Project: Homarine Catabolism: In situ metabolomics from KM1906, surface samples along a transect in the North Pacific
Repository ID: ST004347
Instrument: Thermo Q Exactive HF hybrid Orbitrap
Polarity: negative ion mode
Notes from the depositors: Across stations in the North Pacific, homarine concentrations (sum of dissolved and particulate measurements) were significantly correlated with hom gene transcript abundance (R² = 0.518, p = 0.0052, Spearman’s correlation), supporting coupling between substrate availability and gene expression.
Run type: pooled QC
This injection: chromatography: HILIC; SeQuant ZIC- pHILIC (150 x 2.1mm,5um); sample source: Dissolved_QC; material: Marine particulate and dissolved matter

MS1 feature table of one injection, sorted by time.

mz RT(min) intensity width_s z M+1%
190.073 15.49 8.1e4 8 - -
100.039 15.49 6.6e4 23 - -
164.046 15.49 6.5e4 10 - -
61.970 15.50 7.9e4 18 - -
62.970 15.50 5.7e4 18 - -
127.039 15.50 3.1e4 13 - -
336.899 15.52 2.6e5 189 - -
61.001 15.52 2.3e5 7 - -
74.993 15.52 8.6e4 16 - -
102.055 15.52 7.2e4 63 - -
71.013 15.52 6.7e4 37 - -
143.071 15.52 4.6e4 18 - -
380.906 15.52 4.6e4 10 - -
116.939 15.52 4.4e4 25 - -
93.000 15.52 3.6e4 12 - -
206.163 15.55 6.2e4 14 - -
275.936 15.55 4.8e4 5 - -
298.914 15.57 3.2e5 169 - -
414.877 15.57 9.1e4 72 - -
150.937 15.57 5.6e4 16 - -
61.036 15.57 5.3e4 12 - -
122.035 15.60 3.0e5 9 - -
118.040 15.60 2.7e5 10 - -
130.040 15.60 2.6e5 11 - -
157.051 15.60 2.5e5 4 - -
82.040 15.60 2.5e5 4 - -
95.024 15.60 2.4e5 9 - -
175.062 15.60 2.3e5 9 - -
133.051 15.60 2.1e5 18 - -
123.056 15.60 2.1e5 14 - -
124.051 15.60 2.0e5 9 - -
90.009 15.60 2.0e5 8 - -
186.078 15.60 2.0e5 9 - -
107.024 15.60 1.7e5 10 - -
111.055 15.60 1.7e5 6 - -
93.008 15.60 1.6e5 10 - -
173.083 15.60 1.4e5 4 - -
108.019 15.60 1.3e5 8 - -
144.056 15.60 1.3e5 9 - -
160.051 15.60 1.3e5 9 - -
